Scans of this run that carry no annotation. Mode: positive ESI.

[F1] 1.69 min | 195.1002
195.0994 (I=100)
185.0600 (I=29)
184.0769 (I=29)
183.0507 (I=29)
177.0939 (I=33)
172.0586 (I=28)
155.0851 (I=27)
149.0959 (I=29)
133.1515 (I=26)
127.0499 (I=30)
109.9593 (I=33)
99.0799 (I=28)
99.0403 (I=26)
89.0545 (I=31)

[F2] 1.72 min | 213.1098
213.1101 (I=100)
202.0788 (I=38)
193.0964 (I=34)
184.0930 (I=39)
170.0851 (I=35)
169.0848 (I=61)
155.1082 (I=48)
155.0727 (I=36)
153.0887 (I=36)
151.1152 (I=36)
121.1068 (I=33)
111.0299 (I=33)
99.0454 (I=34)
95.0861 (I=35)

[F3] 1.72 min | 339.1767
337.0848 (I=10)
329.6981 (I=10)
240.0969 (I=10)
239.1030 (I=10)
223.0536 (I=11)
209.0816 (I=10)
197.0826 (I=10)
183.1005 (I=100)
181.0851 (I=48)
179.0676 (I=17)
177.0542 (I=11)
152.0524 (I=9)
149.0618 (I=10)
115.0094 (I=10)

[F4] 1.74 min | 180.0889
180.0928 (I=41)
178.1086 (I=46)
172.0743 (I=46)
171.0665 (I=48)
169.0367 (I=42)
166.0773 (I=42)
163.0761 (I=44)
138.1012 (I=50)
137.0566 (I=42)
121.1002 (I=80)
118.0453 (I=100)
117.0760 (I=48)
109.0259 (I=47)
91.0321 (I=45)

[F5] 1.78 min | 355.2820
355.2784 (I=100)
226.1033 (I=19)
226.0555 (I=20)
224.0765 (I=25)
207.1160 (I=18)
199.0979 (I=20)
195.0974 (I=30)
195.0631 (I=26)
193.0867 (I=21)
183.1002 (I=54)
181.0853 (I=40)
181.0498 (I=24)
179.0677 (I=29)
145.0472 (I=32)

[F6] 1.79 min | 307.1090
307.1132 (I=100)
305.1577 (I=24)
305.1343 (I=27)
291.2510 (I=24)
291.2003 (I=27)
241.1177 (I=25)
238.0804 (I=40)
220.0653 (I=31)
179.0836 (I=26)
169.0455 (I=30)
163.0600 (I=40)
145.0504 (I=45)
139.0772 (I=25)
130.0477 (I=24)

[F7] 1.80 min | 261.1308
261.1319 (I=100)
243.1227 (I=16)
233.1190 (I=12)
233.0704 (I=12)
227.1678 (I=20)
225.1447 (I=13)
183.1045 (I=12)
181.0230 (I=14)
180.0880 (I=13)
165.0882 (I=13)
153.0926 (I=16)
143.1087 (I=19)
143.0724 (I=12)
139.0749 (I=13)

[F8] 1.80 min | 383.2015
305.1559 (I=38)
300.1184 (I=16)
229.2168 (I=16)
228.1165 (I=15)
225.1098 (I=87)
224.0962 (I=18)
223.0962 (I=100)
221.0802 (I=17)
214.0830 (I=14)
210.0820 (I=15)
199.0451 (I=15)
183.0994 (I=86)
181.0851 (I=32)
85.0636 (I=16)

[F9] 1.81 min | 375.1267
375.1241 (I=100)
373.1850 (I=31)
355.1957 (I=23)
266.0825 (I=19)
217.0983 (I=24)
213.1087 (I=41)
199.0946 (I=26)
193.0803 (I=19)
187.0450 (I=23)
183.0981 (I=31)
182.0918 (I=20)
177.0833 (I=20)
160.0495 (I=19)
159.1012 (I=36)

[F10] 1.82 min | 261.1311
261.1324 (I=100)
245.1369 (I=25)
234.1246 (I=16)
232.0668 (I=17)
225.1534 (I=22)
215.0555 (I=16)
183.1421 (I=16)
179.1075 (I=24)
177.0647 (I=16)
168.0688 (I=16)
140.1201 (I=16)
123.0771 (I=16)
107.0896 (I=16)
99.0443 (I=18)

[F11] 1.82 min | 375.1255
375.1259 (I=100)
300.1528 (I=26)
296.1079 (I=28)
262.1075 (I=24)
256.1309 (I=23)
256.0800 (I=28)
233.1205 (I=25)
231.1047 (I=27)
176.1295 (I=28)
164.0824 (I=24)
151.0392 (I=28)
141.0952 (I=49)
133.0908 (I=28)
99.0838 (I=27)

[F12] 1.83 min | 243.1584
243.1586 (I=36)
219.1888 (I=41)
209.1551 (I=33)
207.1412 (I=100)
203.0561 (I=35)
191.1125 (I=34)
183.1541 (I=39)
183.1341 (I=56)
183.1015 (I=69)
181.0484 (I=49)
155.0713 (I=61)
130.0432 (I=34)
103.0771 (I=35)
101.0694 (I=34)

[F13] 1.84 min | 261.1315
261.1326 (I=100)
245.0977 (I=12)
243.1221 (I=9)
243.0454 (I=10)
227.1630 (I=14)
227.0729 (I=9)
217.0895 (I=9)
187.0818 (I=17)
180.0984 (I=8)
177.1072 (I=8)
157.0172 (I=9)
132.0619 (I=8)
97.0620 (I=10)
95.0474 (I=8)

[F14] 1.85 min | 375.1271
375.1265 (I=100)
313.1478 (I=40)
308.0919 (I=34)
303.1188 (I=33)
226.0794 (I=34)
222.1124 (I=37)
212.0865 (I=35)
201.1373 (I=32)
195.1244 (I=32)
142.1299 (I=35)
139.1194 (I=35)
127.0786 (I=31)
94.0615 (I=33)
89.0608 (I=54)

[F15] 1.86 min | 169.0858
169.0832 (I=100)
154.9713 (I=38)
152.0820 (I=37)
151.0788 (I=37)
141.0567 (I=38)
124.0208 (I=35)
123.0811 (I=53)
123.0486 (I=43)
112.0335 (I=35)
109.1028 (I=50)
99.0483 (I=40)
95.0855 (I=65)
93.0347 (I=39)
79.0533 (I=38)

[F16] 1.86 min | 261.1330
261.1310 (I=100)
227.1629 (I=15)
225.1052 (I=9)
219.0565 (I=9)
215.0586 (I=11)
209.1584 (I=9)
201.0765 (I=10)
193.1021 (I=9)
189.1269 (I=12)
183.0979 (I=17)
180.0694 (I=9)
167.1089 (I=19)
145.0649 (I=13)
83.0496 (I=9)

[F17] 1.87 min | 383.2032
383.1999 (I=13)
259.1721 (I=13)
245.1040 (I=13)
226.1063 (I=14)
225.1102 (I=30)
225.0746 (I=15)
223.0938 (I=100)
215.0515 (I=13)
211.1004 (I=17)
209.0775 (I=18)
190.0505 (I=14)
183.0991 (I=34)
181.0830 (I=50)
133.1012 (I=13)

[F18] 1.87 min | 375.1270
375.1255 (I=100)
327.1584 (I=18)
313.1244 (I=26)
296.1402 (I=26)
258.1075 (I=25)
217.0955 (I=26)
199.0953 (I=28)
197.0504 (I=21)
192.0757 (I=18)
181.0847 (I=31)
177.1998 (I=20)
139.0491 (I=20)
99.0780 (I=18)
89.0571 (I=19)

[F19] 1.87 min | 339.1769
309.1397 (I=13)
268.0741 (I=21)
254.1021 (I=21)
249.1009 (I=18)
239.1032 (I=15)
223.0981 (I=14)
221.1151 (I=13)
199.0801 (I=16)
187.1049 (I=14)
183.0973 (I=75)
181.0828 (I=100)
181.0204 (I=13)
180.0764 (I=13)
124.0872 (I=13)

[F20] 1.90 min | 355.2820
355.2805 (I=100)
261.1023 (I=16)
229.0935 (I=15)
199.0933 (I=20)
197.0786 (I=32)
193.0164 (I=14)
183.1010 (I=33)
181.0817 (I=38)
179.1076 (I=21)
177.0897 (I=14)
171.0484 (I=14)
164.0631 (I=13)
142.0943 (I=13)
127.0371 (I=40)

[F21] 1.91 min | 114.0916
114.0916 (I=100)
97.0642 (I=13)

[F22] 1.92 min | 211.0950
211.0977 (I=100)
195.1524 (I=32)
195.1051 (I=29)
193.1241 (I=35)
177.0569 (I=27)
167.0688 (I=29)
165.0866 (I=27)
158.9763 (I=30)
153.0931 (I=38)
150.0271 (I=29)
149.0935 (I=55)
135.0776 (I=49)
130.0863 (I=39)
93.0558 (I=30)

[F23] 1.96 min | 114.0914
114.0916 (I=100)
97.0649 (I=14)

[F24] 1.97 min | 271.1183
271.1199 (I=100)
253.1809 (I=8)
253.1330 (I=14)
252.1680 (I=9)
244.1682 (I=9)
237.1522 (I=9)
228.1153 (I=20)
226.0288 (I=8)
223.0676 (I=8)
195.0686 (I=8)
187.0778 (I=8)
167.0731 (I=11)
151.0419 (I=9)
97.0982 (I=8)

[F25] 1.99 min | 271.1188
271.1186 (I=100)
252.1063 (I=9)
229.0182 (I=9)
228.1139 (I=10)
193.1351 (I=9)
187.0640 (I=9)
186.0865 (I=10)
182.0569 (I=9)
176.1112 (I=13)
175.1074 (I=11)
165.1308 (I=10)
157.1044 (I=9)
140.0213 (I=9)
109.0646 (I=10)

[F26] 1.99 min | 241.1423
241.1410 (I=100)
223.1313 (I=27)
223.0988 (I=32)
207.0674 (I=27)
205.1219 (I=34)
183.1002 (I=44)
181.0875 (I=36)
167.1038 (I=38)
153.0887 (I=38)
141.0890 (I=31)
131.0850 (I=25)
125.0962 (I=30)
99.0442 (I=42)
85.1021 (I=25)

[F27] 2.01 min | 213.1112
206.0929 (I=58)
202.0856 (I=47)
197.1238 (I=47)
195.1013 (I=100)
191.0740 (I=47)
172.0690 (I=45)
169.0843 (I=86)
167.0703 (I=48)
164.0850 (I=48)
153.0885 (I=55)
151.0368 (I=65)
143.0558 (I=55)
135.0791 (I=94)
84.9646 (I=51)

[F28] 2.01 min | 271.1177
271.1195 (I=100)
254.0923 (I=14)
253.2137 (I=12)
243.1593 (I=10)
229.1161 (I=12)
228.1119 (I=16)
171.1029 (I=10)
169.0728 (I=10)
163.1136 (I=10)
127.0728 (I=13)
114.0923 (I=14)
111.0781 (I=13)
110.0329 (I=11)
109.0674 (I=10)

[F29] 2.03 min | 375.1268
375.1268 (I=100)
373.2616 (I=7)
313.1239 (I=9)
223.0928 (I=9)
199.0872 (I=10)
197.0531 (I=6)
192.0792 (I=9)
187.0967 (I=7)
183.1028 (I=6)
175.1469 (I=9)
141.0913 (I=7)
111.0425 (I=7)
89.0583 (I=12)
85.1036 (I=7)

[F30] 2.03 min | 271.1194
271.1187 (I=100)
253.1680 (I=10)
252.2042 (I=9)
252.0893 (I=11)
226.0944 (I=21)
212.0698 (I=20)
211.0802 (I=11)
204.0802 (I=10)
197.0754 (I=9)
185.0925 (I=10)
141.1528 (I=11)
117.0696 (I=9)
111.0802 (I=10)
99.0839 (I=9)

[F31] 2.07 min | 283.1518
283.1530 (I=100)
281.1375 (I=21)
265.1449 (I=22)
262.1666 (I=15)
245.2315 (I=14)
223.0953 (I=18)
205.1196 (I=17)
198.0981 (I=18)
194.0534 (I=15)
184.1147 (I=15)
163.1137 (I=13)
155.0727 (I=14)
143.1070 (I=18)
116.0721 (I=16)

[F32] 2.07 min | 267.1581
267.1572 (I=100)
249.1949 (I=9)
249.1485 (I=12)
209.1183 (I=13)
207.0975 (I=8)
201.0921 (I=8)
195.0808 (I=9)
186.1152 (I=11)
161.1014 (I=8)
155.1049 (I=9)
149.0182 (I=10)
148.0853 (I=8)
147.0831 (I=9)
85.0654 (I=8)

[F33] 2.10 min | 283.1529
283.1511 (I=100)
265.1450 (I=16)
246.2007 (I=10)
233.0765 (I=12)
229.1206 (I=11)
225.1054 (I=18)
210.0705 (I=9)
208.0870 (I=9)
207.0988 (I=12)
167.1084 (I=9)
149.0959 (I=12)
133.0962 (I=9)
127.0724 (I=14)
85.0618 (I=11)

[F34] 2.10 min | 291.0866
291.0832 (I=55)
273.0773 (I=22)
207.0625 (I=21)
191.0906 (I=21)
179.0713 (I=24)
165.0540 (I=18)
161.0561 (I=20)
151.0955 (I=16)
147.0454 (I=20)
141.0937 (I=27)
139.0392 (I=100)
123.0452 (I=55)
119.0905 (I=20)
113.0839 (I=20)

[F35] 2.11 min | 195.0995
195.1009 (I=100)
186.0729 (I=28)
182.0596 (I=35)
177.0920 (I=28)
165.1104 (I=27)
163.0376 (I=28)
153.9484 (I=30)
151.0383 (I=30)
147.0518 (I=28)
139.1124 (I=26)
135.0797 (I=31)
129.0544 (I=26)
98.9771 (I=26)
80.0587 (I=31)

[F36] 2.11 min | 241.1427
241.1400 (I=100)
225.1516 (I=39)
225.1087 (I=28)
223.1315 (I=42)
207.1350 (I=26)
183.1050 (I=30)
181.0872 (I=26)
165.0942 (I=33)
141.0906 (I=23)
121.1003 (I=34)
121.0675 (I=23)
115.0734 (I=35)
99.0476 (I=40)
97.0855 (I=21)

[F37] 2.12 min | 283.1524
283.1511 (I=100)
267.0920 (I=7)
265.1408 (I=16)
257.0719 (I=7)
247.1346 (I=8)
243.2370 (I=9)
225.0345 (I=10)
223.0950 (I=8)
193.1186 (I=8)
173.0798 (I=9)
159.1143 (I=8)
141.0914 (I=8)
115.0777 (I=6)
87.0443 (I=7)

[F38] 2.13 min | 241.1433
225.1519 (I=100)
223.1326 (I=80)
223.0931 (I=67)
206.0931 (I=54)
187.0750 (I=73)
183.1028 (I=78)
183.0616 (I=57)
171.1041 (I=85)
143.1046 (I=67)
139.0804 (I=56)
137.0628 (I=90)
121.0697 (I=61)
99.0447 (I=77)
83.0877 (I=63)

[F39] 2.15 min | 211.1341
211.1351 (I=99)
201.0923 (I=39)
196.1334 (I=44)
195.0982 (I=72)
193.1542 (I=51)
193.1159 (I=65)
193.0855 (I=53)
177.0910 (I=100)
167.0665 (I=41)
153.0890 (I=63)
137.0579 (I=50)
127.0859 (I=46)
99.0439 (I=56)
95.0862 (I=90)

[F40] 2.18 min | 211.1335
195.0951 (I=100)
194.1284 (I=42)
193.1199 (I=71)
167.0669 (I=46)
165.0951 (I=54)
163.0706 (I=57)
153.0910 (I=97)
151.1104 (I=66)
149.0474 (I=43)
123.0783 (I=42)
123.0508 (I=47)
109.1008 (I=47)
109.0655 (I=88)
99.0430 (I=85)

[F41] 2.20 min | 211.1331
211.1365 (I=100)
195.1009 (I=31)
194.0866 (I=21)
193.1184 (I=21)
193.0846 (I=32)
184.1254 (I=28)
169.1278 (I=39)
153.0886 (I=33)
149.0230 (I=35)
129.0927 (I=23)
107.0525 (I=22)
99.0430 (I=35)
95.0861 (I=33)
89.0608 (I=25)

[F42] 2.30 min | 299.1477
299.1447 (I=100)
297.1620 (I=47)
292.1441 (I=27)
283.1792 (I=79)
257.2467 (I=29)
235.7396 (I=30)
220.0845 (I=26)
214.0684 (I=32)
153.1649 (I=26)
127.0791 (I=26)
119.0876 (I=25)
113.9671 (I=25)
111.0865 (I=26)
89.0580 (I=25)

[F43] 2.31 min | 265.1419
265.1401 (I=100)
257.1533 (I=18)
247.0878 (I=21)
237.1398 (I=18)
237.1030 (I=19)
229.1322 (I=18)
203.1072 (I=21)
197.1201 (I=19)
197.0168 (I=20)
189.0788 (I=34)
155.1074 (I=20)
151.0833 (I=22)
149.1008 (I=21)
141.0866 (I=22)

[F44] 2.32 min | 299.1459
299.1475 (I=100)
297.1649 (I=34)
283.1762 (I=37)
268.0700 (I=39)
265.1434 (I=44)
262.0701 (I=35)
257.2485 (I=40)
239.1324 (I=31)
235.0961 (I=42)
227.1006 (I=34)
183.1060 (I=36)
182.9755 (I=32)
181.0872 (I=75)
179.1050 (I=39)

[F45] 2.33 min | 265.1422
265.1407 (I=100)
249.1467 (I=20)
247.1291 (I=25)
229.1226 (I=23)
217.1251 (I=17)
209.1168 (I=27)
201.1345 (I=22)
187.0831 (I=19)
175.0664 (I=17)
172.1265 (I=19)
159.0816 (I=18)
145.0997 (I=25)
133.0644 (I=17)
107.0862 (I=24)

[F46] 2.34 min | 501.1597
501.1584 (I=100)
441.2063 (I=14)
423.1690 (I=13)
313.1398 (I=16)
307.1471 (I=15)
304.1234 (I=13)
299.1469 (I=28)
297.1299 (I=29)
284.1518 (I=19)
283.1507 (I=22)
281.1349 (I=19)
267.1567 (I=15)
264.1145 (I=13)
209.1536 (I=20)

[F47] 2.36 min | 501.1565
501.1576 (I=100)
499.1684 (I=13)
419.1323 (I=13)
303.1880 (I=14)
284.1575 (I=13)
283.1515 (I=17)
281.1364 (I=16)
267.1564 (I=19)
267.1241 (I=12)
255.1208 (I=18)
251.1760 (I=11)
223.0971 (I=13)
137.0985 (I=12)
133.0988 (I=15)

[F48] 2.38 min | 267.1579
267.1564 (I=100)
251.1647 (I=13)
249.1473 (I=9)
210.1223 (I=8)
209.1168 (I=10)
208.0984 (I=9)
179.1013 (I=7)
166.0773 (I=7)
149.0959 (I=10)
137.0964 (I=8)
123.0507 (I=7)
113.0394 (I=7)
109.0686 (I=7)
105.0687 (I=7)

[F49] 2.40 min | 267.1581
267.1571 (I=100)
257.0163 (I=9)
249.1555 (I=9)
249.1103 (I=11)
248.1416 (I=15)
231.1389 (I=14)
209.1170 (I=19)
200.0926 (I=10)
199.1068 (I=12)
191.1073 (I=11)
164.0851 (I=10)
125.1013 (I=13)
109.0624 (I=14)
97.0650 (I=10)

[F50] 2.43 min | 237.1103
237.1095 (I=100)
219.1448 (I=34)
216.1007 (I=27)
194.1200 (I=25)
191.1126 (I=28)
189.0815 (I=26)
171.1004 (I=26)
169.0548 (I=31)
168.0611 (I=28)
151.0784 (I=27)
150.0928 (I=26)
137.0636 (I=30)
136.1157 (I=25)
132.0390 (I=27)

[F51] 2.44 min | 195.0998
195.1009 (I=100)
185.0925 (I=50)
185.0087 (I=53)
179.0704 (I=55)
178.0556 (I=67)
177.0502 (I=63)
171.0328 (I=53)
151.1151 (I=65)
149.9613 (I=59)
149.1032 (I=54)
146.0362 (I=53)
116.9664 (I=75)
109.0675 (I=58)
107.0855 (I=56)

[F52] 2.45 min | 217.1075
217.1040 (I=100)
200.1404 (I=24)
199.0992 (I=45)
196.0664 (I=23)
195.9468 (I=21)
181.0861 (I=46)
180.0720 (I=29)
157.0858 (I=31)
141.0929 (I=24)
135.0786 (I=34)
123.0762 (I=25)
101.0587 (I=21)
97.0636 (I=22)
84.0891 (I=20)

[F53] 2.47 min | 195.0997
195.0975 (I=100)
177.0886 (I=40)
177.0595 (I=28)
176.0784 (I=25)
174.0587 (I=25)
171.0640 (I=24)
153.0297 (I=25)
151.0398 (I=31)
147.0710 (I=24)
139.0749 (I=42)
135.0855 (I=25)
123.0454 (I=30)
121.1046 (I=24)
99.0463 (I=25)

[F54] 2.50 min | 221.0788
221.0766 (I=100)
213.1329 (I=20)
205.0839 (I=20)
203.1114 (I=25)
197.0643 (I=19)
195.0989 (I=24)
166.0389 (I=22)
165.0976 (I=20)
160.0887 (I=24)
152.0549 (I=20)
121.0981 (I=24)
115.0393 (I=19)
112.9866 (I=19)
111.0781 (I=19)

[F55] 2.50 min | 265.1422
265.1411 (I=100)
248.0727 (I=15)
245.0666 (I=16)
242.0354 (I=17)
231.1379 (I=24)
230.1206 (I=15)
223.0526 (I=18)
206.0759 (I=16)
193.1020 (I=16)
173.1007 (I=15)
151.0833 (I=21)
146.0554 (I=16)
143.0914 (I=15)
117.0373 (I=18)

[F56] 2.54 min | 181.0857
181.0833 (I=100)
163.0748 (I=23)
159.9755 (I=15)
156.1370 (I=37)
152.0010 (I=16)
150.0685 (I=19)
136.0878 (I=17)
135.1178 (I=16)
128.0311 (I=21)
125.0617 (I=16)
121.0674 (I=24)
111.0299 (I=16)
97.9679 (I=20)
81.0704 (I=16)

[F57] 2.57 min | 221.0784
221.0808 (I=100)
205.1239 (I=8)
203.1079 (I=9)
203.0818 (I=9)
202.1423 (I=11)
201.0979 (I=7)
191.0720 (I=8)
187.0967 (I=8)
178.1219 (I=9)
169.0626 (I=8)
160.1064 (I=11)
151.0345 (I=8)
144.1087 (I=7)
95.0474 (I=8)

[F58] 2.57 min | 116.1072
116.1067 (I=100)
97.0620 (I=12)

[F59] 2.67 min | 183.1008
183.0998 (I=100)
167.1089 (I=19)
166.0960 (I=15)
165.0937 (I=21)
156.1367 (I=23)
155.0694 (I=23)
149.0934 (I=18)
139.1140 (I=18)
125.0594 (I=21)
119.0873 (I=15)
117.0695 (I=15)
97.0639 (I=24)
95.0865 (I=16)
93.0692 (I=25)

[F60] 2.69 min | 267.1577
267.1568 (I=100)
265.1406 (I=10)
249.1523 (I=26)
249.1085 (I=14)
231.1375 (I=12)
209.1156 (I=19)
209.0760 (I=10)
191.1062 (I=16)
167.1068 (I=11)
127.1531 (I=10)
123.0844 (I=10)
99.0436 (I=13)
95.0880 (I=14)
91.0537 (I=10)

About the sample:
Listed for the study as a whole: Homo sapiens, environmental samples
Instrument: maXis
Preparation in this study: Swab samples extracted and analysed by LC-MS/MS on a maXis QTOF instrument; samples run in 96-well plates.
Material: house wall surface
Project: Amazon skin and environmental samples
